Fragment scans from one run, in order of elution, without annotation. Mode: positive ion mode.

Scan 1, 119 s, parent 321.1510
174.113 24
252.169 21
271.784 18
280.178 13
303.090 18
303.148 90
304.155 15
319.131 44
321.149 100

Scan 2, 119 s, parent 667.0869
225.929 9
229.926 8
247.938 10
267.941 17
352.953 9
395.973 9
400.717 9
425.137 14
455.062 15
558.020 9
621.971 12
622.024 100
623.032 16
623.123 9

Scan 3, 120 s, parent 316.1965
87.042 26
103.044 22
116.079 24
117.096 34
119.070 31
175.096 34
176.102 33
216.167 25
219.136 34
229.887 21
243.057 32
263.147 100
281.148 34
298.158 34

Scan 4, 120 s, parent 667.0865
331.953 8
334.131 7
407.108 10
413.972 7
465.111 10
483.989 9
540.007 19
558.014 20
584.910 10
590.013 7
594.735 11
622.033 100
623.032 17
631.416 9

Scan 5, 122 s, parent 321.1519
156.033 15
188.130 9
283.018 11
303.138 77
304.138 13
319.140 16
319.198 10
321.155 100

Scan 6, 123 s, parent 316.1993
131.074 15
137.053 11
159.073 13
175.096 12
216.123 16
250.154 10
253.146 8
255.188 9
263.148 100
264.123 10
264.164 6
281.150 8
298.173 8
314.182 13

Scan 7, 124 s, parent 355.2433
160.093 23
204.122 47
221.010 15
240.130 26
244.079 14
246.038 15
255.139 14
258.846 19
282.191 17
301.669 15
310.190 100
311.185 33
336.204 24
355.246 18

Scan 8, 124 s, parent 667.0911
223.943 16
262.894 14
269.030 15
301.984 14
315.085 18
351.967 18
393.970 30
395.968 18
529.679 16
553.064 22
622.029 100
623.042 15
627.253 18
631.329 19

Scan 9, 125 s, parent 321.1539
133.088 13
188.079 10
189.122 6
241.077 12
245.068 6
248.001 8
303.142 11
303.290 6
304.153 10
319.130 35
321.155 100

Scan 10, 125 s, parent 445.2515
130.066 17
158.079 21
228.120 100
229.115 15
240.127 33
260.068 17
283.148 15
312.163 14
377.171 22
419.994 13
436.740 17
443.136 28

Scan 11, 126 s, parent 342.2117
175.099 24
190.104 27
212.089 23
228.115 25
263.163 14
266.256 27
282.872 25
296.175 15
297.155 100
325.315 15
326.214 9
327.206 17
336.223 26
340.220 24

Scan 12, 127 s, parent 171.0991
144.098 9
171.099 100

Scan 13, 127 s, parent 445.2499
133.081 33
228.117 100
240.117 19
265.138 18
316.114 5
377.160 25
384.151 6
425.176 19

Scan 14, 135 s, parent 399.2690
116.074 12
204.128 26
205.115 12
248.147 47
257.047 15
295.171 9
299.776 8
336.208 24
339.223 8
354.216 100
355.209 8
356.211 9
380.200 8
382.208 8

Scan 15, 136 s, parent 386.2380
130.085 29
151.091 30
278.130 30
280.074 26
305.156 26
322.201 35
323.168 56
341.179 100
350.173 22
350.228 34
367.190 26
368.190 50
371.187 23
386.235 65

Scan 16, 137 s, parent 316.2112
123.118 25
155.175 17
166.051 11
169.096 35
187.110 22
188.130 29
232.916 15
241.150 8
254.176 17
263.149 14
297.145 16
297.210 4
299.165 33
316.211 100

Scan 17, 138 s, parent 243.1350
86.096 33
102.088 6
132.101 21
197.128 100
198.114 15
225.120 27
226.109 35
226.139 32
227.200 21
243.138 54

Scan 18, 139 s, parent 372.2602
133.084 9
177.108 6
221.134 7
327.201 100
328.203 9
329.202 5
354.204 5
372.259 93

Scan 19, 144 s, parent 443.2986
160.099 9
197.130 6
204.119 23
248.151 48
256.165 5
292.179 23
352.240 6
370.247 13
371.249 9
398.237 100
399.240 33
400.241 10
426.232 7
428.246 6

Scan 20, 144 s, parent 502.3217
124.080 17
145.097 14
186.095 17
220.164 14
228.990 20
270.129 16
292.106 14
308.206 16
400.091 13
413.272 12
419.257 13
496.517 15
500.745 16
502.315 100

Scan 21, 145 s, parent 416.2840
89.057 10
133.090 8
160.101 4
177.110 9
204.125 9
221.141 4
270.128 6
292.179 5
371.228 65
372.232 8
380.238 8
398.239 36
399.242 7
416.285 100

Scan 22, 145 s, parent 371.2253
89.057 24
133.087 55
161.087 8
175.094 13
177.110 31
179.116 9
222.136 7
239.154 12
269.147 6
327.193 9
353.193 7
355.200 8
362.141 8
371.220 100

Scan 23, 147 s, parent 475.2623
106.035 5
131.071 7
146.081 7
189.133 6
192.074 9
240.128 10
270.133 100
271.114 6
271.144 14
299.715 6
396.196 6
408.941 8
417.195 5
427.842 7

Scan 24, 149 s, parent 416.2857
89.060 2
133.087 3
177.104 2
195.125 2
327.201 2
371.229 44
372.230 7
398.238 6
416.286 100

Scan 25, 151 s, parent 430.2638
87.051 10
136.076 8
178.111 9
207.129 8
228.119 32
327.152 8
384.087 8
385.207 47
389.178 8
411.229 10
412.244 9
414.182 8
428.074 11
430.265 100

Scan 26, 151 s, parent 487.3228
116.071 4
204.124 30
220.152 7
248.151 25
292.176 23
336.202 11
337.201 5
380.229 7
414.273 6
424.253 8
442.264 100
443.268 22
472.273 8

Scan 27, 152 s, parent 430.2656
89.058 20
98.984 30
103.036 28
133.087 20
177.112 21
208.115 19
228.114 20
355.126 22
381.704 27
412.249 53
413.254 37
415.249 49
428.261 38
430.261 100

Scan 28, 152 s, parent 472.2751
128.068 25
174.075 23
199.186 25
218.098 44
218.139 32
278.161 37
306.101 24
350.214 31
394.233 22
428.244 26
455.244 93
456.275 100
457.253 29
472.278 58

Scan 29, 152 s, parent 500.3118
84.073 28
158.082 21
218.143 36
269.116 27
283.162 21
306.192 32
309.125 20
350.216 27
437.071 19
453.189 20
455.252 27
456.237 33
456.287 51
500.311 100

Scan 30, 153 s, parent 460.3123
89.057 4
133.084 6
134.099 2
174.119 2
177.112 4
237.133 2
248.140 3
283.180 2
292.173 4
415.254 25
416.260 5
442.224 3
442.263 10
460.311 100

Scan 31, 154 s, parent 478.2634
175.144 3
200.926 3
223.145 4
251.100 3
261.100 4
262.133 3
284.147 3
305.168 4
306.175 3
384.164 3
443.211 3
475.279 2
476.269 3
478.260 100

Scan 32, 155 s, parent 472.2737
102.053 13
133.085 18
174.113 62
207.117 15
218.138 67
262.165 39
306.193 25
307.199 15
350.217 44
429.240 21
438.268 18
455.238 39
456.278 100
457.281 45

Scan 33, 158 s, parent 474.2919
133.086 6
191.086 7
228.125 8
285.125 6
371.157 6
429.228 27
429.267 9
430.234 8
431.240 5
438.099 6
455.243 8
456.273 11
457.248 7
474.292 100

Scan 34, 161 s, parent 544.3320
160.095 21
174.113 15
218.139 15
248.150 28
262.166 33
306.189 27
350.222 24
498.515 15
499.272 18
500.306 40
501.312 19
502.328 23
530.317 100
544.331 52

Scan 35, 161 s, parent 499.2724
174.110 39
218.138 34
262.162 100
306.191 75
306.264 21
307.193 23
350.215 38
351.228 27
394.244 38
395.259 17
496.239 28
497.230 47
497.267 24
499.276 66

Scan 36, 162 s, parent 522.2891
197.096 3
198.996 3
261.123 4
263.164 4
270.104 4
274.087 4
319.166 4
337.107 3
352.213 4
400.246 7
508.267 5
519.320 7
520.314 3
522.288 100

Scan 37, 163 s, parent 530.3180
204.122 16
220.150 9
248.147 29
292.176 55
293.187 7
308.228 7
336.202 30
337.206 16
380.229 12
424.266 8
486.288 12
502.319 18
514.272 6
530.314 100

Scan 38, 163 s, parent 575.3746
204.121 21
248.151 20
278.158 10
292.176 44
336.203 41
380.226 32
410.253 6
432.259 7
502.315 6
530.319 100
531.320 35
532.322 6
560.329 24
561.350 7

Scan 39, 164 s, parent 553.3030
95.087 5
114.073 5
197.128 5
228.120 4
349.071 6
360.157 5
480.266 6
490.078 4
516.206 6
539.267 5
540.497 4
550.148 4
551.012 4
553.303 100

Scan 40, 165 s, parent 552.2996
166.097 10
236.100 7
270.119 7
378.934 7
388.052 9
396.253 6
398.267 7
420.258 6
441.161 6
453.936 7
455.093 6
459.829 6
514.328 5
552.297 100

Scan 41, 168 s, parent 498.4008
210.171 4
226.195 8
229.171 5
292.917 5
322.250 7
323.226 5
398.236 8
435.336 32
436.367 4
453.345 100
454.350 20

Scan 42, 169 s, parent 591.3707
204.125 9
248.150 19
264.183 8
292.173 25
293.183 7
306.190 6
336.199 22
337.197 7
380.227 20
424.262 9
574.342 100
575.350 23
576.343 6
588.336 13

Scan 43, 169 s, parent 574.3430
144.062 14
204.118 24
228.121 23
233.069 14
239.147 16
248.144 37
292.177 49
308.201 13
320.176 15
336.202 57
380.222 23
424.253 17
502.332 12
574.346 100

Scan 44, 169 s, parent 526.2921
154.055 6
214.115 8
256.109 6
322.266 7
349.179 7
362.022 5
362.175 5
407.146 6
491.219 7
497.725 7
512.257 7
523.259 5
524.427 9
526.287 100

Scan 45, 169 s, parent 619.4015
249.148 29
274.934 31
275.189 24
288.934 25
292.174 53
331.956 24
336.201 52
337.199 42
380.226 31
394.057 27
469.288 31
477.988 28
574.344 100
575.336 71

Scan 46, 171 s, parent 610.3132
193.129 2
228.110 2
261.141 2
297.125 4
305.169 3
333.140 2
354.969 2
367.165 3
369.805 2
454.248 3
509.935 3
598.813 2
608.326 2
610.320 100

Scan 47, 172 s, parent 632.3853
248.148 21
292.173 35
306.192 22
336.198 14
350.214 23
380.227 34
394.247 20
424.253 14
438.272 12
468.276 14
588.356 31
589.355 19
618.368 100
632.389 61

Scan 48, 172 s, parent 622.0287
232.166 6
246.142 6
250.921 8
269.936 6
292.175 8
293.178 8
305.164 6
371.957 6
380.230 8
477.983 8
569.318 10
619.374 36
620.349 7
622.028 100

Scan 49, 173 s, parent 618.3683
147.078 15
292.170 29
311.050 15
336.202 85
337.214 21
380.224 40
404.976 14
424.253 45
455.240 17
539.990 18
574.340 15
602.340 17
604.501 15
618.372 100

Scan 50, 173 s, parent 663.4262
220.159 9
228.116 10
248.150 25
292.179 18
336.200 15
366.196 8
424.254 12
524.168 9
591.387 9
618.370 100
619.375 19
620.367 16
622.035 14
648.384 24

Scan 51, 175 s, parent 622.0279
121.104 7
129.076 6
164.998 5
229.924 8
272.940 5
331.952 15
393.969 5
414.949 6
459.309 5
475.991 5
477.993 6
540.006 19
558.021 7
622.034 100

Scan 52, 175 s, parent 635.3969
133.117 27
177.141 36
292.188 24
380.223 34
424.259 42
443.011 30
547.356 30
567.039 40
588.306 38
618.372 77
620.388 40
632.364 28
633.352 100
633.424 36

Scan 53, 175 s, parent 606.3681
129.055 14
133.081 26
148.066 16
182.130 11
360.123 12
429.164 12
433.039 14
491.292 11
578.804 15
587.332 45
589.350 22
603.314 21
604.357 23
606.364 100

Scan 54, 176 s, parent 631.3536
89.057 22
90.064 10
173.083 8
229.130 8
306.195 24
307.195 10
350.211 19
394.239 22
438.267 20
482.292 27
563.230 9
587.325 12
629.316 8
631.356 100

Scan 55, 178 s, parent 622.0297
104.044 5
166.910 5
186.963 7
229.930 5
249.903 8
269.944 5
289.947 5
351.952 5
426.278 6
477.987 10
605.327 7
607.320 5
620.392 10
622.028 100

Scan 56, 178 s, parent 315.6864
98.071 61
133.088 100
166.095 83
177.111 94
188.096 48
210.120 59
214.911 35
221.125 48
233.071 53
277.094 41
288.178 41
293.141 70
299.200 61
307.169 69

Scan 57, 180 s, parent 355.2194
87.040 16
89.063 48
111.041 16
133.085 37
142.089 15
177.111 18
220.156 25
292.173 21
338.190 100
338.708 33
347.161 17
348.192 15
349.189 34
350.218 26

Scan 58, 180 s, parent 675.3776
117.055 47
133.084 63
235.092 39
278.902 40
305.155 48
306.202 63
358.184 73
394.244 66
395.246 40
438.264 100
439.278 55
512.795 41
515.100 41
673.350 99

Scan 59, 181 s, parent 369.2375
89.042 32
143.092 34
147.099 49
169.086 32
177.114 41
186.112 39
221.152 32
308.211 49
311.207 33
323.080 39
337.170 100
350.214 56
353.717 75
362.232 51

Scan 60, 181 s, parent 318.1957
80.055 9
87.049 13
89.059 73
102.068 22
133.086 100
145.094 7
155.105 9
177.113 42
178.119 7
188.130 12
193.051 11
199.123 16
221.139 12
265.172 10

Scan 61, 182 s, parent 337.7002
89.060 56
123.075 35
166.089 100
177.109 96
188.105 66
209.113 24
210.116 32
218.146 33
245.136 28
302.003 26
308.191 26
318.698 24
319.205 23
329.690 37

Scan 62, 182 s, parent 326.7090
89.058 39
91.062 15
133.084 100
146.097 14
166.088 24
175.095 20
177.113 34
199.126 19
221.138 21
263.127 19
265.161 17
307.113 16
318.198 45
318.693 14

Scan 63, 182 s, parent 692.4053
89.057 16
133.085 18
199.145 13
217.126 18
306.194 20
324.136 15
351.219 15
395.250 19
464.746 13
675.406 19
676.400 32
677.397 14
683.441 13
692.407 100

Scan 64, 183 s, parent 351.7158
89.056 89
159.093 53
161.023 81
209.014 26
249.193 54
270.192 100
288.154 66
295.688 18
298.021 34
317.030 21
350.175 26

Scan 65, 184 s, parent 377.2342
89.061 61
133.085 100
155.071 41
219.117 28
226.084 34
274.141 47
303.143 28
306.190 61
336.198 31
349.184 51
350.218 53
360.215 84
360.714 62
375.733 27

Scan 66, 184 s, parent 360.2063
87.043 22
89.058 100
102.067 24
133.084 70
141.084 21
176.085 24
177.112 58
188.102 33
195.122 28
214.115 22
265.169 21
305.158 35
351.210 33
351.701 23

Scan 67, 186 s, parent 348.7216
89.057 50
124.083 21
133.086 100
134.087 13
136.109 11
155.098 14
175.070 11
177.113 84
177.221 13
185.123 16
221.133 23
232.118 12
340.209 50
340.716 12

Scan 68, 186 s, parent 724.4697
89.058 5
133.087 25
157.087 5
173.136 5
177.118 7
221.094 5
228.123 16
327.198 10
461.009 5
518.083 5
624.602 8
656.597 5
680.418 6
724.471 100

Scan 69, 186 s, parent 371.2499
89.060 100
91.056 43
114.087 59
133.084 40
149.098 42
164.920 36
177.108 62
208.071 41
248.176 37
265.164 41
342.838 38
350.184 34
369.190 71
369.295 41

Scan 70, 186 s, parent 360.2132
89.059 100
129.091 30
133.068 28
133.088 64
144.074 27
177.103 36
209.050 29
210.112 51
221.145 51
232.131 36
340.720 29
342.158 34
351.206 48
351.704 44

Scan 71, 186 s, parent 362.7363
89.063 40
108.048 36
133.085 52
151.103 35
159.116 48
166.092 33
177.116 86
213.093 34
220.130 33
291.188 40
292.199 35
317.242 35
352.197 38
361.218 100

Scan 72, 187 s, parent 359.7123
89.059 100
133.086 82
151.114 21
170.113 17
177.110 42
219.123 17
224.129 19
240.145 19
243.089 17
259.007 19
265.164 20
275.113 24
315.156 18
337.169 18

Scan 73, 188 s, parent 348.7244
89.045 22
102.068 56
103.039 49
103.095 22
104.044 28
131.070 46
133.086 100
147.064 18
177.109 45
215.149 18
260.055 22
265.163 20
333.183 25
347.020 17

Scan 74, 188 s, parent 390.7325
87.042 63
89.057 100
90.061 41
133.086 95
133.111 49
177.111 65
195.133 40
197.106 38
283.175 59
307.699 50
327.176 39
359.683 37
382.224 73
382.727 69

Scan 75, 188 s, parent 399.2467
89.057 56
99.048 32
111.042 32
133.086 35
208.099 49
211.093 58
243.152 34
263.147 52
336.202 37
380.222 33
382.224 100
382.724 60
390.735 41
393.213 67

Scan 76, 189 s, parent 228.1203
119.082 20
121.102 15
123.082 19
163.109 20
175.110 12
181.122 45
181.833 4
182.009 6
182.129 14
228.121 100

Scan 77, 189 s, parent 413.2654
113.059 37
117.091 34
133.080 35
228.115 70
240.113 35
284.135 27
348.161 44
353.064 41
363.178 40
381.191 70
381.699 43
384.716 30
392.182 100
393.214 27

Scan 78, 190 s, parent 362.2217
89.059 42
107.073 12
133.086 100
134.087 12
146.097 10
177.113 60
193.052 17
194.053 15
201.119 10
221.136 13
222.149 13
294.177 10
296.174 11
360.214 12

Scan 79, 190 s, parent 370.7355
87.039 20
89.058 64
133.088 100
155.092 23
175.092 25
177.113 77
195.128 27
221.140 21
239.148 21
243.149 35
362.226 49
362.729 34
362.744 33
369.192 34

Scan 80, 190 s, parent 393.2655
89.061 72
149.002 73
156.995 73
177.116 59
178.117 64
198.108 72
262.014 68
263.146 67
280.215 59
283.176 100
284.177 81
285.112 89
291.177 60
370.181 78

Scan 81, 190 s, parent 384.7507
87.047 19
89.062 27
131.069 15
133.087 100
174.101 23
221.143 21
222.137 23
228.116 25
247.098 25
255.177 16
339.246 15
373.722 25
377.725 22
382.223 16

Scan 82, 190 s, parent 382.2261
133.083 81
134.092 25
166.096 26
177.124 24
178.110 44
210.114 25
225.161 23
232.140 33
253.073 21
271.165 23
337.173 24
363.224 37
373.212 100
380.200 22

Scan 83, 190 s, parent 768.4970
133.083 23
206.148 29
215.011 21
221.135 22
307.138 31
314.927 20
406.222 23
484.299 25
546.377 29
649.362 27
675.108 22
723.456 35
754.608 21
768.498 100

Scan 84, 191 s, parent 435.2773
129.057 62
133.084 79
142.058 45
160.095 40
217.102 84
220.117 41
228.120 58
234.011 47
295.105 42
311.686 71
365.012 49
403.206 100
407.991 64
424.248 50

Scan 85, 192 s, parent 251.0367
93.032 20
121.040 12
122.107 17
175.958 15
189.134 21
204.122 17
206.144 21
207.153 16
249.275 9
251.040 100

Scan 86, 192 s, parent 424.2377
89.061 47
133.088 84
140.985 42
155.071 44
177.112 100
208.108 44
263.157 48
285.689 56
303.144 43
305.172 41
350.219 53
373.757 60
393.759 47
415.227 66

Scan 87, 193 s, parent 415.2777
89.058 75
133.081 77
133.104 72
134.087 70
155.074 100
155.099 81
169.014 63
206.045 67
306.152 75
321.193 70
322.169 62
353.214 76
379.173 75
407.262 62

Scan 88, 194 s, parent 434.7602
89.060 20
99.044 23
111.044 12
133.087 100
177.120 13
196.089 11
221.137 12
228.121 12
265.168 11
285.683 11
307.184 12
329.709 19
402.231 11
426.237 16

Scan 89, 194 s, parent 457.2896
89.062 98
133.089 100
265.159 64
284.081 63
296.219 59
329.183 52
349.189 59
375.735 88
425.221 48
434.196 53
438.280 52
442.277 61
449.266 53
450.290 65

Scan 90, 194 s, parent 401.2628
89.058 48
133.087 79
161.119 20
163.102 17
175.134 22
193.049 62
205.144 35
211.177 16
228.125 34
265.176 19
328.833 24
383.265 100
384.234 55
384.264 15

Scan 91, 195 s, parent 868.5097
89.060 12
133.091 15
177.109 22
290.936 11
399.040 12
431.139 11
459.151 14
498.835 10
501.921 12
598.755 11
625.349 12
731.773 10
851.517 16
868.507 100

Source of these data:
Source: Homo sapiens
Acquired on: maXis
Preparation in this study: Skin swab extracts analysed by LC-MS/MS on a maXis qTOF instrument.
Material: skin swab extract
Study: skin swabs
